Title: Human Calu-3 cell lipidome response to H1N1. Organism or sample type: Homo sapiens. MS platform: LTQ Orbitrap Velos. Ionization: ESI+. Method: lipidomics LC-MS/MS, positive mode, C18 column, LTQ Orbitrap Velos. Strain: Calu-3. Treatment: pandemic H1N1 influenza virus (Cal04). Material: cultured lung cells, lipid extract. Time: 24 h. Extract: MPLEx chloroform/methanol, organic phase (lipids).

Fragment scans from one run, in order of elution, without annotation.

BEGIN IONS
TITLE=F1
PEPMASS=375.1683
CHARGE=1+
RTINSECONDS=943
263.044 47
319.106 100
375.168 56
END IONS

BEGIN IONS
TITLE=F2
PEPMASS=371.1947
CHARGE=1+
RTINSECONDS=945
129.070 7
147.014 7
158.955 37
164.975 8
211.021 5
215.017 100
241.123 12
259.116 35
311.071 3
315.049 8
328.987 10
353.197 7
355.037 49
END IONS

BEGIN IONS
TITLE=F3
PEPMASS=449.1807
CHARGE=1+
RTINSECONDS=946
146.974 7
242.971 100
393.049 36
417.143 27
431.230 4
END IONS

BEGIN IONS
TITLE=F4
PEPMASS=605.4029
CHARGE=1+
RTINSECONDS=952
546.377 13
547.299 100
549.270 3
END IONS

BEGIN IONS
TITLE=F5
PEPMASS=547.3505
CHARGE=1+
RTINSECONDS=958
359.093 4
487.232 60
488.360 6
529.460 15
530.434 100
538.298 3
END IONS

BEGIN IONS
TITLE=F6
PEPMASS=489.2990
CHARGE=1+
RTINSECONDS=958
319.105 6
320.109 14
321.112 13
375.165 12
376.171 69
377.174 100
432.235 6
433.235 16
END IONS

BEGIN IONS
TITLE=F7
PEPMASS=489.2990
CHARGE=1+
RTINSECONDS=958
376.210 6
377.191 12
401.073 4
431.334 4
432.248 39
433.225 100
END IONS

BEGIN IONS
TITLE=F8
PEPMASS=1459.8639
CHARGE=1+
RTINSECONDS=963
506.047 10
551.125 4
605.329 5
617.234 6
630.648 10
721.925 5
735.553 22
739.524 3
744.877 7
779.215 5
927.695 8
998.833 7
1074.313 6
1230.368 18
1237.128 7
1243.137 8
1261.590 9
1284.598 8
1296.358 9
1297.890 5
1314.589 8
1319.032 8
1324.397 7
1367.317 6
1377.155 72
1410.524 12
1442.098 15
1454.409 100
END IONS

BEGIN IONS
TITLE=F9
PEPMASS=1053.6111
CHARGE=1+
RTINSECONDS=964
284.110 4
345.829 4
491.200 7
526.961 7
531.201 11
551.339 19
567.564 34
585.466 26
700.803 9
711.654 4
731.339 11
754.333 7
887.305 8
914.306 7
927.724 4
944.773 4
973.727 18
996.483 18
997.609 100
998.589 44
1037.506 37
1049.665 4
END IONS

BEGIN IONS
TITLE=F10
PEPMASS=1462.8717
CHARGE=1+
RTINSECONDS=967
442.353 7
557.278 4
595.786 3
622.618 4
684.408 3
745.855 3
755.041 3
757.397 4
937.385 6
938.060 4
976.740 15
1171.420 3
1253.590 5
1291.522 3
1341.834 4
1344.219 9
1366.164 5
1391.841 20
1420.846 18
1434.128 100
1449.094 14
END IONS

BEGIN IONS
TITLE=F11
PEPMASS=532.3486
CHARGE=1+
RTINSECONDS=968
320.108 4
375.168 49
376.171 100
431.229 27
432.233 92
488.294 36
END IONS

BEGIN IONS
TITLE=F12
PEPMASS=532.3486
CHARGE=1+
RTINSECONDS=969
431.237 6
432.230 20
487.396 18
488.274 100
END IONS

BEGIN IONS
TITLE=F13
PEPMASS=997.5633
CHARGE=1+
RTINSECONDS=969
509.272 57
510.275 100
511.279 53
END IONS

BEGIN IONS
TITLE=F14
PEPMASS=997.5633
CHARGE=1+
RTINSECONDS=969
509.256 31
510.345 100
511.269 62
894.682 3
940.520 11
941.582 24
942.558 8
979.698 13
988.628 5
997.575 9
END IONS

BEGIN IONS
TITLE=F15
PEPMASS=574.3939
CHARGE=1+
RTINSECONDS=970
101.969 6
122.846 6
130.022 6
153.806 6
175.812 5
242.783 5
263.035 7
276.116 7
318.242 6
319.105 25
375.166 100
431.230 12
473.440 6
488.304 7
END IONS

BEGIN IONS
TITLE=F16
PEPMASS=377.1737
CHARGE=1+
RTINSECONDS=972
263.044 12
264.047 50
265.049 65
320.109 34
321.112 100
377.174 35
END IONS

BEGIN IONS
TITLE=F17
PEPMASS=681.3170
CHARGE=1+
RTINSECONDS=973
128.983 8
195.018 100
229.243 16
479.509 5
506.815 18
525.587 29
602.348 12
621.189 29
663.613 40
END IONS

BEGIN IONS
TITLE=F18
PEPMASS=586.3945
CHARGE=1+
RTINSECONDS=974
264.080 4
327.285 4
337.115 3
356.804 5
358.301 4
415.113 3
431.314 7
440.367 4
452.191 4
461.442 9
481.312 4
487.260 65
488.297 12
491.530 6
510.623 4
525.232 33
526.219 100
527.099 22
528.244 10
529.223 7
530.248 11
531.287 8
544.274 15
545.151 37
549.264 4
563.268 11
568.739 48
569.516 90
END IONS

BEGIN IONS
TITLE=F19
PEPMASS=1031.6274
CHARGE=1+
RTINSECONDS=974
176.164 9
262.056 8
270.130 8
369.443 8
432.337 8
545.324 10
554.939 9
863.338 11
883.607 8
919.372 46
920.360 15
920.743 9
975.430 100
976.433 55
END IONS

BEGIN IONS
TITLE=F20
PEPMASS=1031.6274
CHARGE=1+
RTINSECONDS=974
524.352 3
529.245 5
544.764 3
545.425 4
805.446 4
919.508 6
974.473 20
975.528 100
976.510 33
989.691 3
1012.824 6
1013.532 6
1014.800 8
1016.920 5
1021.799 3
1031.622 25
END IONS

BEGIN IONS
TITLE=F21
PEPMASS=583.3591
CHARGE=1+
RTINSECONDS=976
255.217 4
339.261 7
341.248 3
379.329 4
395.725 5
410.732 4
473.259 23
487.401 4
493.268 4
525.326 100
527.333 8
548.521 6
551.377 9
564.409 4
565.300 19
566.300 5
574.912 4
END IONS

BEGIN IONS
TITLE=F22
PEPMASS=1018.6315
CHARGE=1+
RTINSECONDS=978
531.237 100
532.306 94
795.610 3
878.484 4
931.572 4
1000.487 8
1001.373 5
END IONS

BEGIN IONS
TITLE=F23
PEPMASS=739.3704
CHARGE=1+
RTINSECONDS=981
253.060 21
493.278 3
498.148 3
545.320 100
654.313 3
679.218 7
681.310 5
721.377 6
722.478 4
END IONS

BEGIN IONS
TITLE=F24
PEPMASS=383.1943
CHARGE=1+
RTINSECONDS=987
111.027 4
152.107 3
236.953 4
239.212 6
252.267 4
255.152 5
262.983 8
267.218 4
287.338 7
297.749 3
307.228 3
320.983 8
323.209 21
324.817 3
327.216 3
337.263 15
340.186 4
347.223 7
347.958 5
351.196 100
365.278 51
END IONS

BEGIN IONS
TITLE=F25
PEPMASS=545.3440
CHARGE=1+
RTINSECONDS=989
167.998 8
184.105 100
185.967 4
206.906 5
217.052 4
238.957 6
334.286 6
359.348 3
364.973 11
374.130 7
388.891 4
401.227 8
407.345 5
447.270 6
453.293 4
458.101 4
459.927 3
469.346 4
485.296 83
486.260 13
489.190 4
501.142 9
510.593 6
515.116 4
526.446 47
527.469 87
528.560 14
529.548 6
END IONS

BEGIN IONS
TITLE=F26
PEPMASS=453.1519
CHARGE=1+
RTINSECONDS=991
104.100 17
138.129 4
148.962 5
181.087 11
221.224 6
240.161 35
241.105 13
259.073 7
299.227 4
322.315 6
337.212 5
347.286 4
349.285 6
365.170 4
375.114 14
379.244 13
383.435 12
393.096 22
397.207 30
407.387 12
410.134 8
411.248 33
417.378 11
421.171 11
434.275 8
435.443 100
436.440 58
444.323 9
END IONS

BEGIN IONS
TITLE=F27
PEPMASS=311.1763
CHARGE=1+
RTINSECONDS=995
91.014 3
105.144 5
117.093 5
129.097 5
167.079 7
181.058 23
193.095 4
195.050 4
205.050 9
207.008 100
219.121 8
233.100 43
293.258 21
END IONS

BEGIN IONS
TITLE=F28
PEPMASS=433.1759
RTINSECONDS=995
98.983 43
147.115 2
208.951 10
210.948 12
212.944 1
244.995 3
320.916 2
321.026 2
322.912 2
377.086 4
433.180 100
END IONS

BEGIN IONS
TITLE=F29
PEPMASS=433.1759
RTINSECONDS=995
105.081 14
193.126 4
208.995 9
210.890 10
273.308 4
309.156 16
319.006 15
320.909 100
322.925 75
335.222 3
337.125 12
376.156 4
377.117 26
415.194 43
END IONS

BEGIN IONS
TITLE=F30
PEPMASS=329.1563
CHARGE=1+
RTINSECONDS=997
98.983 32
105.069 3
133.063 8
187.110 100
199.109 6
209.093 11
213.125 6
227.140 11
268.260 41
269.187 19
END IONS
